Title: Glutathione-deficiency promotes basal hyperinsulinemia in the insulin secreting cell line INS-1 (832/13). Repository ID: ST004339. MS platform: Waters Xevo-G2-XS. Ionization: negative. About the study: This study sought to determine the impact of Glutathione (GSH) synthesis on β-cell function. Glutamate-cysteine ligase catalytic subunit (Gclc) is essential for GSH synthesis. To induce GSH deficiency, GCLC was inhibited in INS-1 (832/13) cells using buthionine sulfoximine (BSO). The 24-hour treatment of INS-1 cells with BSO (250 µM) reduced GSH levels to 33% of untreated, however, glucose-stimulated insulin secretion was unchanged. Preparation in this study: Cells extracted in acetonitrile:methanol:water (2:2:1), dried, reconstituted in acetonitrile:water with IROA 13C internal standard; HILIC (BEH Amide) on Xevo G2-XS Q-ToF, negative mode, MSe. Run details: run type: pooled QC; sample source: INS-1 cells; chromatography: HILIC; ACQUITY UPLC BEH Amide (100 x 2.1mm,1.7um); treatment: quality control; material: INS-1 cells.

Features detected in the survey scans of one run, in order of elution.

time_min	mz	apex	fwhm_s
0.05	234.923	1.1e4	15
0.12	269.253	7.0e3	4
0.20	256.237	3.5e4	14
0.29	234.926	1.0e4	7
0.30	278.941	7.8e3	3
0.34	412.525	7.0e3	2
0.35	248.973	9.6e4	2
0.35	666.064	3.8e4	1
0.35	399.142	2.9e4	1
0.35	498.933	2.0e4	1
0.35	358.169	1.2e4	2
0.35	269.253	6.0e3	3
0.36	98.949	3.9e4	2
0.36	100.945	1.2e4	2
0.36	385.144	9.8e3	1
0.36	433.144	1.7e4	2
0.37	441.206	7.3e4	2
0.37	231.035	3.1e4	1
0.37	757.397	2.9e4	2
0.37	490.281	2.0e4	1
0.37	341.182	1.8e4	1
0.37	428.210	1.7e4	2
0.37	317.141	1.5e4	2
0.37	509.333	1.3e4	2
0.37	155.145	1.2e4	2
0.38	478.202	3.2e4	2
0.38	203.004	2.0e4	2
0.38	465.343	8.4e3	2
0.38	356.154	6.6e3	2
0.38	347.318	6.1e4	2
0.38	369.330	4.0e4	1
0.38	324.976	3.5e4	2
0.38	168.990	1.8e4	2
0.38	412.969	1.3e4	2
0.38	386.199	9.5e3	1
0.38	437.313	5.9e3	1
0.39	433.219	6.2e4	1
0.39	377.275	3.1e4	2
0.39	238.075	1.8e4	2
0.39	201.024	9.4e3	2
0.39	518.271	7.7e3	2
0.39	455.191	7.4e3	1
0.39	413.167	6.4e3	2
0.39	485.223	5.9e3	3
0.39	482.210	5.8e3	2
0.39	349.245	8.9e4	1
0.39	307.517	7.0e4	2
0.39	226.021	6.3e4	1
0.39	227.004	5.3e4	2
0.39	335.229	3.6e4	1
0.39	222.079	3.1e4	1
0.39	503.232	2.3e4	1
0.39	865.450	1.4e4	1
0.39	1165.695	9.3e3	2
0.39	631.228	9.3e3	1
0.39	224.058	9.0e3	2
0.39	147.046	8.2e3	2
0.39	751.417	7.7e3	1
0.39	331.086	5.6e3	1
0.39	389.200	5.6e3	2
0.40	365.240	8.5e4	1
0.40	187.258	5.5e4	1
0.40	107.050	5.1e4	2
0.40	294.496	5.0e4	1
0.40	534.268	3.0e4	2
0.40	377.071	2.4e4	2
0.40	737.402	1.6e4	1
0.40	609.352	9.3e3	2
0.40	462.209	8.8e3	2
0.40	419.211	8.2e3	2
0.40	361.169	6.8e3	2
0.40	259.123	6.3e3	2
0.41	409.268	8.8e4	1
0.41	324.197	3.3e4	2
0.41	404.223	3.1e4	2
0.41	581.318	1.8e4	1
0.41	553.287	1.5e4	2
0.41	709.368	1.4e4	1
0.41	781.477	1.3e4	1
0.41	497.298	1.3e4	1
0.41	79.957	1.1e4	2
0.41	909.530	9.0e3	1
0.41	567.304	6.2e3	2
0.41	251.422	6.2e4	1
0.41	381.589	3.1e4	1
0.41	753.448	2.7e4	1
0.41	547.311	2.1e4	2
0.41	533.296	1.8e4	2
0.41	277.152	1.3e4	1
0.41	449.298	1.2e4	2
0.41	333.139	8.6e3	2
0.41	954.606	8.5e3	1
0.41	583.303	7.8e3	1
0.41	755.451	6.9e3	1
0.41	95.952	5.7e3	2
0.41	98.955	5.5e3	2
0.42	761.427	2.7e4	1
0.42	961.583	2.2e4	1
0.42	789.461	8.4e3	2
0.42	747.410	8.2e3	1
0.42	849.486	6.6e3	1
0.42	171.140	6.0e3	2
0.42	877.509	5.9e3	1
0.42	473.892	7.5e4	1
0.42	969.565	5.0e4	2
0.42	453.291	4.5e4	2
0.42	541.274	3.5e4	2
0.42	223.103	2.1e4	1
0.42	442.225	1.6e4	1
0.42	558.261	1.3e4	2
0.42	513.279	1.1e4	2
0.42	328.992	1.1e4	2
0.43	425.469	6.7e4	1
0.43	555.287	3.1e4	2
0.43	439.488	1.9e4	1
0.43	182.012	7.6e3	2
0.43	242.015	6.0e3	2
0.43	256.962	2.4e4	3
0.43	419.069	1.5e4	2
0.43	835.474	1.2e4	2
0.43	314.976	1.1e4	2
0.43	449.189	8.0e3	2
0.43	523.312	7.4e3	2
0.43	156.013	5.5e3	3
0.44	126.906	3.7e4	2
0.44	195.072	3.7e4	2
0.44	365.142	2.7e4	4
0.44	479.288	2.3e4	2
0.44	229.020	8.3e3	2
0.44	498.322	7.3e3	1
0.44	821.459	7.1e3	3
0.44	493.267	7.0e3	2
0.44	212.495	6.9e3	2
0.44	487.267	6.6e3	2
0.44	537.273	6.4e3	2
0.44	219.142	6.2e3	1
0.44	437.227	9.1e4	3
0.44	701.394	4.6e4	2
0.44	263.133	3.1e4	2
0.44	469.508	2.6e4	1
0.44	905.513	1.6e4	1
0.44	181.056	1.1e4	1
0.44	625.429	9.6e3	2
0.45	455.271	9.7e4	2
0.45	437.222	9.3e4	3
0.45	407.190	8.2e4	2
0.45	213.965	7.9e4	2
0.45	688.380	6.1e4	2
0.45	341.538	4.3e4	2
0.45	346.040	2.6e4	2
0.45	597.397	2.4e4	2
0.45	377.241	1.5e4	2
0.45	1035.557	1.2e4	2
0.45	359.148	9.3e3	2
0.45	410.166	6.9e3	3
0.45	445.245	6.7e3	3
0.45	215.962	6.3e3	2
0.45	329.707	8.5e4	2
0.45	328.827	5.4e4	2
0.45	541.341	2.2e4	2
0.45	431.230	2.1e4	2
0.45	1021.541	1.7e4	2
0.45	501.313	1.2e4	2
0.45	425.112	6.3e3	2
0.46	393.174	5.5e4	3
0.46	349.207	4.8e4	1
0.46	403.198	4.3e4	2
0.46	249.151	3.7e4	2
0.46	170.006	2.1e4	2
0.46	1007.526	2.0e4	2
0.46	225.061	1.7e4	3
0.46	167.039	1.5e4	4
0.46	523.187	1.3e4	2
0.46	505.274	9.5e3	3
0.46	196.020	6.7e3	2
0.46	345.130	6.5e3	3
0.46	291.166	6.5e3	1
0.46	1009.523	6.2e3	2
0.46	119.050	8.4e4	3
0.46	315.643	6.7e4	1
0.46	499.297	5.2e4	2
0.46	230.015	4.6e4	2
0.46	476.269	3.1e4	1
0.46	277.145	2.2e4	3
0.46	993.508	2.0e4	2
0.46	183.259	2.0e4	2
0.46	195.014	1.6e4	2
0.46	211.045	1.6e4	1
0.46	389.182	1.5e4	2
0.46	117.035	7.9e3	3
0.47	979.493	1.3e4	1
0.47	272.120	1.3e4	1
0.47	394.175	9.8e3	3
0.47	965.477	8.6e3	1
0.47	133.067	7.1e3	2
0.47	209.029	6.8e3	2
0.47	1189.766	6.0e4	2
0.47	269.088	4.7e4	1
0.47	299.471	4.6e4	2
0.47	281.144	4.3e4	2
0.47	617.301	3.9e4	2
0.47	379.159	3.7e4	3
0.47	287.146	2.7e4	2
0.47	338.190	1.5e4	3
0.47	1197.769	1.4e4	2
0.47	585.369	1.2e4	2
0.47	1171.757	5.8e3	1
0.48	937.591	6.9e4	2
0.48	300.155	5.4e4	2
0.48	641.095	3.2e4	2
0.48	915.912	3.1e4	1
0.48	895.566	3.0e4	2
0.48	641.321	2.3e4	3
0.48	451.203	1.2e4	5
0.48	557.111	1.2e4	1
0.48	315.138	1.1e4	2
0.48	1119.725	6.7e3	1
0.48	416.158	5.9e3	1
0.48	643.092	5.5e3	2
0.48	217.019	8.5e4	2
0.48	433.264	8.3e4	1
0.48	559.091	5.6e4	2
0.48	353.183	5.5e4	2
0.48	461.056	5.0e4	2
0.48	867.533	4.8e4	2
0.48	255.071	4.7e4	1
0.48	1135.719	4.3e4	1
0.48	929.583	3.9e4	2
0.48	987.627	3.8e4	2
0.48	1133.702	3.6e4	2
0.48	869.548	3.2e4	2
0.48	543.324	3.1e4	2
0.48	543.055	2.9e4	2
0.48	985.611	2.6e4	2
0.48	391.254	2.0e4	2
0.48	961.613	1.6e4	2
0.48	911.574	1.4e4	2
0.48	953.573	8.9e3	2
0.48	346.973	8.1e3	6
0.48	932.598	6.6e3	1
0.48	893.550	6.1e3	1
0.48	983.600	6.1e3	1
0.48	898.587	5.8e3	1
0.48	935.573	5.7e3	2
0.48	1131.692	5.7e3	1
0.49	363.223	4.3e4	2
0.49	711.450	4.2e4	1
0.49	843.536	4.2e4	2
0.49	859.540	3.3e4	2
0.49	548.066	3.2e4	1
0.49	839.506	3.1e4	2
0.49	841.517	2.9e4	2
0.49	232.925	2.9e4	3
0.49	459.330	2.8e4	1
0.49	379.052	2.6e4	2
0.49	1149.701	2.6e4	2
0.49	477.088	2.5e4	1
0.49	469.039	1.7e4	2
0.49	619.059	1.5e4	1
0.49	112.986	1.1e4	2
0.49	853.520	8.7e3	2
0.49	855.526	6.9e3	1
0.49	615.379	6.3e4	1
0.49	515.292	5.8e4	2
0.49	241.057	5.4e4	3
0.49	821.548	4.5e4	2
0.49	819.533	4.1e4	2
0.49	94.980	2.9e4	4
0.49	281.250	2.8e4	4
0.49	788.982	2.2e4	1
0.49	172.958	2.0e4	4
0.49	521.269	1.6e4	2
0.49	815.504	1.6e4	2
0.49	817.517	1.5e4	2
0.49	248.977	1.5e4	2
0.49	861.544	1.2e4	2
0.49	537.055	1.2e4	1
0.49	214.916	9.2e3	3
0.49	539.306	7.4e3	2
0.49	254.908	6.8e3	3
0.49	886.637	5.4e3	1
0.50	335.192	7.3e4	1
0.50	396.222	6.0e4	2
0.50	405.066	5.8e4	1
0.50	264.070	5.6e4	3
0.50	236.098	4.9e4	2
0.50	306.034	3.0e4	1
0.50	791.504	2.5e4	2
0.50	463.037	2.5e4	1
0.50	447.067	1.8e4	1
0.50	76.970	1.3e4	3
0.50	166.043	1.2e4	2
0.50	669.348	1.2e4	3
0.50	614.311	8.4e3	2
0.50	537.281	6.9e3	2
0.50	551.299	6.0e3	2
0.50	205.162	7.7e4	1
0.50	208.099	4.8e4	3
0.50	833.511	3.7e4	2
0.50	765.485	3.5e4	2
0.50	293.180	3.4e4	3
0.50	274.130	3.1e4	2
0.50	835.527	3.0e4	2
0.50	402.137	2.0e4	3
0.50	587.349	2.0e4	2
0.50	449.296	1.7e4	2
0.50	435.350	1.3e4	1
0.50	357.016	1.3e4	4
0.50	871.508	1.2e4	1
0.50	569.248	1.1e4	3
0.50	227.204	1.0e4	3
0.50	628.327	9.6e3	4
0.50	413.223	8.0e3	2
0.50	269.253	6.1e3	6
0.51	297.049	9.6e4	2
0.51	375.054	8.9e4	1
0.51	573.333	8.8e4	1
0.51	489.281	8.3e4	1
0.51	447.385	7.9e4	1
0.51	341.183	5.7e4	3
0.51	373.046	5.6e4	1
0.51	691.402	5.5e4	1
0.51	152.984	5.5e4	1
0.51	445.370	4.6e4	2
0.51	709.436	4.4e4	4
0.51	446.377	4.3e4	1
0.51	461.364	3.3e4	3
0.51	805.485	2.5e4	1
0.51	223.136	2.4e4	3
0.51	701.429	1.9e4	2
0.51	392.046	1.6e4	1
0.51	444.205	1.3e4	1
0.51	751.474	1.1e4	1
0.51	91.022	1.1e4	2
0.51	497.298	1.1e4	3
0.51	593.306	9.4e3	1
0.51	749.433	9.3e3	2
0.51	575.338	8.9e3	1
0.52	725.434	6.7e4	1
0.52	739.471	5.1e4	2
0.52	372.161	4.9e4	3
0.52	211.135	4.0e4	1
0.52	559.320	3.6e4	3
0.52	659.409	3.5e4	2
0.52	207.139	3.5e4	3
0.52	361.180	2.3e4	2
0.52	781.474	2.1e4	3
0.52	580.341	2.1e4	2
0.52	737.457	2.0e4	2
0.52	837.564	1.8e4	2
0.52	687.415	1.3e4	2
0.52	889.514	1.3e4	3
0.52	386.142	1.2e4	4
0.52	353.201	9.2e3	3
0.52	644.319	8.2e3	4
0.52	158.062	8.6e4	2
0.52	149.010	8.1e4	2
0.52	227.038	8.1e4	2
0.52	194.082	7.6e4	2
0.52	645.392	6.1e4	2
0.52	84.950	5.7e4	3
0.52	786.545	5.3e4	2
0.52	299.029	5.0e4	2
0.52	434.267	3.8e4	3
0.52	811.552	2.6e4	2
0.52	368.172	2.4e4	2
0.52	357.149	1.4e4	4
0.52	612.326	1.2e4	3
0.52	328.172	8.4e3	3
0.54	396.227	7.7e4	2
0.54	395.242	6.5e4	3
0.54	854.572	5.9e4	2
0.54	359.166	5.7e4	3
0.54	181.991	5.0e4	3
0.54	852.561	4.6e4	3
0.54	617.361	4.3e4	4
0.54	856.583	2.7e4	2
0.54	703.430	2.6e4	2
0.54	349.143	2.0e4	2
0.54	810.538	1.6e4	3
0.54	893.672	9.1e3	2
0.54	589.515	8.0e4	1
0.54	310.098	7.8e4	1
0.54	409.405	7.3e4	2
0.54	365.266	7.0e4	2
0.54	351.251	5.6e4	1
0.54	689.414	3.6e4	2
0.54	645.558	2.4e4	1
0.54	449.254	2.0e4	3
0.54	465.299	1.9e4	4
0.54	495.243	1.8e4	5
0.54	295.263	1.8e4	2
0.54	463.376	1.6e4	3
0.54	312.299	1.6e4	2
0.54	597.341	1.6e4	2
0.54	490.257	1.3e4	1
0.54	270.252	8.8e3	3
0.54	839.547	6.7e3	2
0.54	405.258	6.5e3	2
0.55	355.193	9.2e4	3
